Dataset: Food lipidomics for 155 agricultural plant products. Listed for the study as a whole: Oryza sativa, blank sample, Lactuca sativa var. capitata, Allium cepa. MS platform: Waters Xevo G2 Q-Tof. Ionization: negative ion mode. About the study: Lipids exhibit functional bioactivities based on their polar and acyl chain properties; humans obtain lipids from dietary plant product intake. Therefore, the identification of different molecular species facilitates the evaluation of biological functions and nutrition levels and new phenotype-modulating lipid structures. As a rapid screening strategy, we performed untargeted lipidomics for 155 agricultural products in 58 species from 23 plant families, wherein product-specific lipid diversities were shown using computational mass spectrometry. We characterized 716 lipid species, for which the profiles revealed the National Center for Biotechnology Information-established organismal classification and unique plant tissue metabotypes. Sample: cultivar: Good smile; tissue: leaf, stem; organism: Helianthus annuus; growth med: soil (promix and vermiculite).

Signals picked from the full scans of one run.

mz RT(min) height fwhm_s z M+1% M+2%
393.302 2.35 1.5e4 6 1 28 4
351.251 2.36 9.6e2 3 - - -
451.308 2.37 1.4e3 2 - - -
277.217 2.38 1.4e3 3 1 13 -
765.446 2.40 9.8e2 3 1 50 -
694.456 2.41 7.7e2 2 - - -
645.416 2.42 4.3e3 4 1 40 11
407.279 2.44 7.7e2 4 - - -
407.286 2.44 7.8e2 3 - - -
343.286 2.47 4.0e3 4 - - -
344.289 2.47 1.6e3 4 1 12 -
636.422 2.47 8.1e2 3 - - -
409.296 2.47 8.6e3 4 1 21 6
472.289 2.49 9.2e2 4 - - -
407.317 2.53 9.6e3 3 1 28 -
635.387 2.55 8.6e2 5 - - -
523.364 2.57 4.5e3 3 1 29 9
299.259 2.57 3.6e3 6 1 26 -
478.328 2.58 9.5e2 3 - - -
301.217 2.59 1.6e4 4 1 20 -
479.338 2.59 1.9e3 4 - - -
365.270 2.60 1.3e4 3 1 23 -
786.452 2.61 7.6e2 3 - - -
851.517 2.63 1.1e3 5 1 69 -
158.976 2.63 1.7e3 5 - - -
784.479 2.63 7.7e2 3 - - -
371.284 2.64 9.5e2 3 - - -
100.934 2.66 1.5e3 8 - - -
180.840 2.66 7.9e2 16 - - -
435.311 2.67 1.1e3 3 - - -
301.218 2.70 1.4e4 4 - - -
178.842 2.70 1.8e3 50 - - -
423.313 2.71 4.0e3 4 - - -
967.567 2.71 2.1e3 5 1 47 30
741.430 2.71 1.1e3 4 1 34 -
1003.548 2.71 1.1e3 5 - - -
1013.572 2.71 1.0e3 6 - - -
997.577 2.71 9.4e2 5 1 59 34
479.338 2.72 2.3e4 4 1 31 6
421.334 2.74 2.2e4 4 1 29 -
484.332 2.74 8.4e2 5 - - -
394.311 2.76 8.7e2 3 - - -
393.301 2.77 3.0e3 3 - - -
313.276 2.78 1.7e3 6 - - -
831.494 2.78 1.2e3 3 1 50 -
760.485 2.80 1.7e3 4 - - -
847.489 2.80 1.1e3 5 1 53 36
773.473 2.80 8.5e2 3 - - -
493.353 2.81 8.8e2 2 - - -
449.327 2.81 2.5e3 3 1 34 -
379.286 2.82 6.7e3 3 1 27 7
450.327 2.82 9.1e2 3 - - -
671.460 2.82 7.9e2 2 - - -
671.470 2.86 9.4e2 9 - - -
695.478 2.86 8.4e2 3 - - -
321.247 2.87 2.0e3 1 - - -
856.539 2.89 4.9e3 3 - - -
944.593 2.90 1.3e3 4 - - -
605.413 2.90 8.5e2 2 1 31 -
840.545 2.90 8.0e2 5 - - -
857.543 2.91 3.0e3 3 1 29 -
437.328 2.92 8.3e3 3 1 27 -
493.355 2.93 7.9e3 3 1 29 8
597.320 2.93 8.4e2 4 - - -
435.351 2.94 1.3e3 4 - - -
965.494 2.95 8.2e2 4 - - -
851.523 2.95 6.4e3 4 1 58 24
805.515 2.95 4.9e3 3 1 40 11
841.492 2.95 2.5e3 5 1 56 65
806.513 2.95 2.2e3 4 1 23 -
868.512 2.95 1.5e3 4 1 57 -
826.502 2.95 9.2e2 1 1 76 39
787.506 2.97 2.0e3 5 1 48 -
903.491 2.97 1.1e3 4 - - -
833.513 2.97 8.2e2 3 1 69 -
835.524 2.97 6.3e3 4 1 59 -
789.517 2.97 2.1e3 4 1 44 16
825.494 2.97 1.9e3 5 1 43 37
327.290 2.99 5.7e3 4 1 28 -
507.371 2.99 2.3e3 5 - - -
158.975 2.99 1.8e3 8 - - -
505.355 2.99 1.2e3 4 - - -
568.352 2.99 1.2e3 2 - - -
100.933 2.99 1.7e3 22 - - -
813.484 3.00 1.1e3 3 1 39 -
463.343 3.00 8.8e2 2 - - -
506.359 3.00 7.6e2 5 - - -
508.374 3.01 7.9e2 3 - - -
554.286 3.02 1.1e3 3 - - -
655.424 3.03 8.9e2 4 1 25 -
556.143 3.03 7.9e2 4 1 26 -
393.301 3.04 3.6e4 4 1 25 4
787.610 3.04 3.4e3 3 1 54 -
456.298 3.04 1.9e3 3 1 25 -
553.286 3.04 1.4e3 4 - - -
554.144 3.04 8.9e2 3 - - -
946.600 3.07 1.2e3 7 1 60 -
947.605 3.07 8.0e2 5 - - -
858.554 3.08 7.7e3 5 1 55 16
335.261 3.08 1.8e3 4 - - -
769.454 3.08 1.4e3 6 - - -
770.457 3.08 1.2e3 5 - - -
842.569 3.10 8.8e2 5 - - -
449.364 3.12 3.7e3 3 1 34 -
507.371 3.13 2.4e4 3 1 37 6
544.356 3.13 8.5e2 4 - - -
545.348 3.13 7.8e2 3 - - -
543.346 3.14 2.7e3 3 - - -
508.373 3.15 6.0e3 3 1 25 -
609.396 3.15 1.3e3 4 - - -
619.422 3.16 6.8e3 3 1 34 -
837.487 3.20 1.8e5 5 1 50 21
477.361 3.20 1.9e3 4 1 25 -
853.496 3.22 3.3e3 6 1 53 15
787.473 3.22 1.7e3 3 1 60 -
922.600 3.22 9.4e2 5 1 41 -
834.555 3.23 9.5e3 5 1 41 15
853.487 3.23 3.5e3 5 1 50 14
935.459 3.23 1.7e3 2 1 56 -
818.552 3.24 1.1e3 7 - - -
872.570 3.24 7.9e2 5 1 60 -
407.317 3.25 1.8e3 4 - - -
607.425 3.26 7.0e3 5 1 31 -
349.276 3.29 1.4e4 4 1 22 -
619.425 3.31 1.2e4 5 1 47 -
736.496 3.31 6.1e3 4 1 48 -
813.487 3.31 5.0e3 6 1 58 20
609.394 3.31 2.0e3 3 1 37 -
100.932 3.31 8.1e2 17 - - -
737.494 3.32 2.3e3 4 - - -
521.383 3.32 1.6e3 3 1 46 -
765.475 3.33 2.9e3 5 1 43 -
824.546 3.33 1.0e3 7 - - -
158.976 3.34 1.0e3 9 - - -
283.263 3.34 1.0e3 3 - - -
829.492 3.34 9.8e2 2 - - -
1143.621 3.34 7.8e2 2 - - -
801.485 3.37 3.5e3 5 1 31 -
848.573 3.37 1.3e3 5 1 50 -
839.502 3.38 6.1e4 5 1 50 20
621.440 3.40 2.4e4 5 1 40 10
967.569 3.40 1.4e3 5 1 63 36
635.458 3.40 9.0e2 5 - - -
855.508 3.41 6.1e3 5 1 52 15
611.409 3.41 2.7e3 6 1 42 35
464.347 3.41 9.9e2 5 - - -
813.484 3.43 1.5e3 4 - - -
789.483 3.43 7.7e2 5 1 51 -
955.566 3.43 7.5e2 3 - - -
738.510 3.46 1.1e4 3 1 40 -
866.519 3.46 1.6e3 3 - - -
180.837 3.46 8.0e2 8 - - -
705.454 3.48 5.0e3 5 - - -
363.292 3.48 4.9e3 7 - - -
815.501 3.50 2.3e5 6 1 51 21
999.569 3.50 8.1e2 7 - - -
981.581 3.54 1.6e5 7 1 58 21
831.504 3.54 1.3e4 6 1 59 -
935.575 3.54 1.3e4 7 - - -
1485.958 3.54 1.2e4 6 1 31 -
937.583 3.54 2.2e3 7 - - -
741.471 3.57 6.5e4 7 1 48 -
841.512 3.57 7.9e3 6 - - -
843.521 3.57 1.6e3 7 - - -
822.531 3.60 3.9e4 8 1 53 16
1521.016 3.60 1.7e3 8 - - -
858.529 3.60 1.4e3 8 - - -
355.322 3.60 1.2e3 10 - - -
743.488 3.62 8.6e4 4 1 46 13
1487.980 3.62 1.3e4 6 1 84 39
734.479 3.62 1.0e4 4 1 41 -
805.510 3.62 2.9e3 4 - - -
957.580 3.62 2.4e3 10 - - -
791.494 3.62 8.1e2 10 - - -
843.412 3.64 1.5e3 14 - - -
818.518 3.68 2.4e4 5 - - -
377.306 3.68 2.3e4 7 - - -
707.466 3.68 7.6e3 10 1 53 -
1562.000 3.68 1.5e3 10 - - -
983.596 3.71 2.1e4 8 1 61 -
819.529 3.76 6.5e5 6 1 50 15
773.524 3.76 1.1e4 9 - - -
1596.064 3.76 6.6e3 7 - - -
836.524 3.76 3.9e3 8 - - -
1550.068 3.76 3.5e3 11 - - -
859.538 3.76 1.5e3 12 - - -
1519.022 3.76 9.1e2 7 - - -
824.548 3.79 2.1e4 10 1 50 12
810.499 3.79 9.1e2 8 - - -
736.496 3.83 1.6e4 10 - - -
746.508 3.83 1.4e4 8 1 22 -
843.531 3.83 6.3e3 6 1 51 21
793.518 3.83 4.6e3 8 - - -
683.467 3.83 4.6e3 8 - - -
1492.010 3.83 1.8e3 12 - - -
959.598 3.86 7.4e4 6 1 58 20
719.489 3.86 1.2e4 7 - - -
913.593 3.86 7.9e3 6 - - -
709.484 3.86 3.8e3 12 1 52 -
769.501 3.86 8.2e2 14 - - -
760.559 3.89 2.1e4 7 - - -
795.527 3.89 4.7e3 7 - - -
986.620 3.89 4.5e3 7 - - -
750.535 3.89 2.0e3 9 - - -
771.525 3.92 1.2e3 9 - - -
801.552 3.95 2.5e4 7 1 30 -
721.505 3.95 1.8e4 7 1 41 -
741.535 3.95 7.9e2 9 - - -
821.545 3.98 7.7e4 6 1 55 18
712.496 3.98 2.4e4 7 1 42 -
1489.039 3.98 3.3e3 6 1 62 -
811.517 3.98 1.9e3 13 - - -
775.540 3.98 1.9e3 10 - - -
845.553 3.98 1.5e3 6 - - -
826.563 4.01 2.7e4 10 1 51 16
747.522 4.01 1.5e4 7 1 39 9
685.484 4.01 8.4e3 9 1 39 -
1525.082 4.01 2.4e3 9 - - -
838.536 4.01 1.7e3 9 - - -
1463.044 4.01 1.1e3 9 - - -
738.512 4.04 2.5e4 7 1 47 12
861.554 4.04 3.2e3 8 - - -
767.538 4.04 1.9e3 9 - - -
961.616 4.07 1.9e4 6 1 57 17
915.615 4.07 2.6e3 10 - - -
951.586 4.07 8.9e2 4 - - -
847.560 4.11 2.2e3 7 - - -
773.537 4.11 1.3e3 8 1 61 -
852.576 4.11 1.3e3 4 - - -
742.545 4.14 2.6e3 8 - - -
802.564 4.16 5.9e4 7 1 51 14
797.546 4.16 1.8e4 6 1 48 -
1560.129 4.16 2.2e3 6 1 74 -
787.519 4.16 1.0e3 7 - - -
918.644 4.16 8.5e2 6 1 91 -
1472.080 4.18 2.4e3 10 1 70 -
1467.055 4.18 1.4e3 8 1 113 -
714.511 4.21 5.2e4 6 1 44 13
823.561 4.21 1.7e4 8 1 55 16
747.522 4.21 4.0e3 6 - - -
1494.070 4.21 3.4e3 4 1 46 17
1430.025 4.21 2.2e3 6 - - -
814.542 4.21 1.3e3 11 - - -
988.630 4.22 1.9e3 8 1 41 10
840.554 4.22 1.3e3 11 - - -
813.534 4.24 1.3e3 5 - - -
830.595 4.26 1.2e3 11 1 33 -
740.532 4.28 2.6e3 11 1 69 -
829.581 4.31 3.7e3 13 - - -
749.538 4.32 1.6e4 5 1 51 16
178.843 4.32 1.6e3 14 - - -
176.845 4.32 1.5e3 7 - - -
740.526 4.33 3.4e3 11 - - -
180.842 4.33 1.3e3 11 - - -
967.506 4.33 9.4e2 7 - - -
792.539 4.33 8.6e2 9 - - -
841.553 4.33 8.2e2 11 - - -
828.578 4.35 7.2e3 13 - - -
830.584 4.35 1.1e3 12 - - -
180.837 4.35 9.1e2 15 - - -
932.664 4.35 7.7e2 5 1 87 -
854.598 4.37 7.9e2 6 - - -
799.561 4.38 1.2e4 5 1 61 19
816.558 4.38 3.2e3 6 1 52 -
789.531 4.38 2.6e3 6 - - -
791.534 4.38 1.3e3 4 - - -
728.528 4.38 1.0e3 6 - - -
766.539 4.39 1.2e3 8 - - -
411.387 4.41 3.4e3 3 1 35 -
969.515 4.44 2.4e3 9 - - -
931.490 4.44 1.8e3 5 1 79 49
951.513 4.47 2.9e5 6 1 73 43
965.529 4.47 7.4e3 6 1 93 40
941.482 4.47 1.7e3 7 1 58 64
968.509 4.49 3.1e3 8 - - -
1004.489 4.49 9.8e2 8 - - -
1001.531 4.49 9.0e2 8 - - -
944.483 4.49 7.8e2 8 - - -
992.529 4.51 7.8e2 10 1 61 -
1065.491 4.52 3.7e3 8 1 85 61
990.540 4.52 1.9e3 6 - - -
989.536 4.52 1.5e3 9 - - -
943.493 4.52 1.0e3 7 - - -
806.577 4.52 8.4e2 6 - - -
503.412 4.53 2.5e3 5 1 36 -
804.575 4.56 4.4e3 9 1 39 -
946.678 4.56 2.3e3 5 1 58 -
826.571 4.56 1.9e3 6 - - -
1011.533 4.57 3.3e3 4 1 79 45
825.572 4.58 3.0e3 5 - - -
842.571 4.58 1.0e3 3 - - -
742.541 4.60 6.1e3 5 1 52 17
505.427 4.64 2.0e3 4 - - -
830.592 4.65 7.9e3 8 1 57 15
367.357 4.66 3.2e3 5 - - -
933.503 4.66 1.4e3 6 - - -
801.578 4.67 1.3e3 3 - - -
581.529 4.68 2.0e3 4 1 47 -
695.478 4.68 9.2e2 3 - - -
1275.880 4.70 8.5e2 2 - - -
1065.493 4.72 3.6e3 5 1 87 62
989.541 4.72 1.7e3 6 - - -
941.485 4.72 1.6e3 4 1 77 -
951.514 4.73 6.5e4 5 1 74 44
990.536 4.73 2.2e3 8 1 66 47
965.528 4.73 1.6e3 5 1 72 58
1002.543 4.73 8.0e2 6 - - -
968.508 4.75 3.2e3 5 1 70 42
860.648 4.81 1.6e4 5 1 53 19
974.625 4.81 3.0e3 5 1 57 23
899.670 4.81 8.1e2 6 - - -
814.642 4.82 8.8e3 5 1 62 15
850.618 4.82 5.1e3 6 1 60 57
877.639 4.82 4.7e3 5 - - -
912.613 4.82 1.7e3 6 - - -
827.588 4.82 1.1e3 6 - - -
856.613 4.82 8.7e2 6 - - -
898.675 4.82 8.0e2 7 - - -
828.584 4.86 8.2e2 7 - - -
831.586 4.87 9.7e2 5 - - -
831.599 4.87 1.0e3 6 - - -
856.617 4.88 1.0e3 2 - - -
695.466 4.90 9.0e2 4 - - -
176.843 4.91 9.8e2 6 - - -
952.508 4.92 1.1e3 5 - - -
935.520 4.93 1.0e4 4 1 80 41
844.647 4.93 1.8e3 4 - - -
834.627 4.93 9.7e2 3 1 39 64
1049.495 4.93 8.7e2 4 1 79 32
925.490 4.94 7.5e2 4 1 50 -
998.526 4.95 1.6e3 13 - - -
845.657 4.95 8.3e2 2 1 39 -
832.609 4.97 8.0e2 7 - - -
999.523 4.97 7.6e2 15 - - -
997.520 4.97 1.7e3 16 - - -
971.531 4.97 1.0e3 4 - - -
802.560 4.97 8.9e2 2 - - -
671.467 4.98 1.2e3 9 1 47 -
996.706 4.98 1.0e3 4 1 58 17
974.710 4.99 7.7e2 7 1 72 -
531.442 5.00 5.4e3 4 1 42 9
461.403 5.00 1.1e3 3 - - -
691.425 5.01 8.3e2 4 - - -
559.477 5.01 1.1e3 3 1 34 -
988.641 5.02 1.5e3 4 - - -
875.666 5.03 3.3e3 4 - - -
828.659 5.03 3.1e3 4 1 44 -
891.654 5.03 2.3e3 4 1 51 26
926.629 5.03 1.8e3 4 1 44 -
864.635 5.04 4.4e3 5 1 45 40
840.571 5.04 9.7e2 4 - - -
874.663 5.05 6.3e3 4 - - -
876.671 5.05 1.0e3 5 - - -
953.532 5.05 3.0e3 7 1 67 49
770.572 5.05 2.0e3 6 - - -
176.842 5.05 1.2e3 10 - - -
989.629 5.05 1.2e3 4 - - -
503.411 5.06 8.2e3 4 1 38 7
971.526 5.09 2.5e3 8 - - -
771.570 5.09 8.4e2 4 - - -
671.470 5.10 7.5e2 5 - - -
596.457 5.10 8.5e2 2 - - -
969.525 5.11 4.2e3 8 - - -
844.649 5.12 9.7e2 2 - - -
533.458 5.12 5.5e3 4 1 51 8
970.529 5.13 3.1e3 11 - - -
693.447 5.13 1.3e3 5 1 62 -
858.633 5.13 1.0e3 2 - - -
997.531 5.13 1.2e3 3 - - -
842.594 5.14 1.1e3 5 - - -
695.466 5.14 1.1e3 3 - - -
158.975 5.14 9.0e2 4 1 16 -
609.559 5.14 2.0e3 5 1 43 15
100.933 5.15 1.0e3 4 - - -
883.543 5.15 8.0e2 2 1 72 -
688.566 5.16 1.0e3 2 - - -
812.575 5.16 8.7e2 4 - - -
813.579 5.16 7.7e2 2 - - -
652.586 5.16 1.5e3 4 1 47 -
395.389 5.17 2.8e3 5 1 20 -
1054.522 5.17 8.8e2 14 - - -
1287.930 5.19 4.6e3 5 1 94 62
956.530 5.19 1.1e3 11 1 49 -
1081.407 5.19 9.8e2 10 1 79 42
937.535 5.23 4.7e5 7 1 76 42
951.551 5.23 1.3e4 6 1 76 41
937.780 5.23 2.5e3 7 1 58 -
927.502 5.23 2.0e3 9 1 64 53
990.507 5.23 1.3e3 7 - - -
982.533 5.23 7.8e2 8 1 86 -
981.512 5.23 7.6e2 5 - - -
954.532 5.25 3.5e3 11 1 59 -
990.493 5.27 1.3e3 12 1 61 -
888.678 5.29 7.4e3 7 1 52 16
842.671 5.31 3.8e3 6 1 43 15
1051.513 5.31 3.5e3 7 1 95 69
976.558 5.31 2.1e3 6 1 52 38
975.564 5.31 1.7e3 9 - - -
1002.659 5.31 1.3e3 5 1 41 22
988.563 5.33 9.5e2 4 - - -
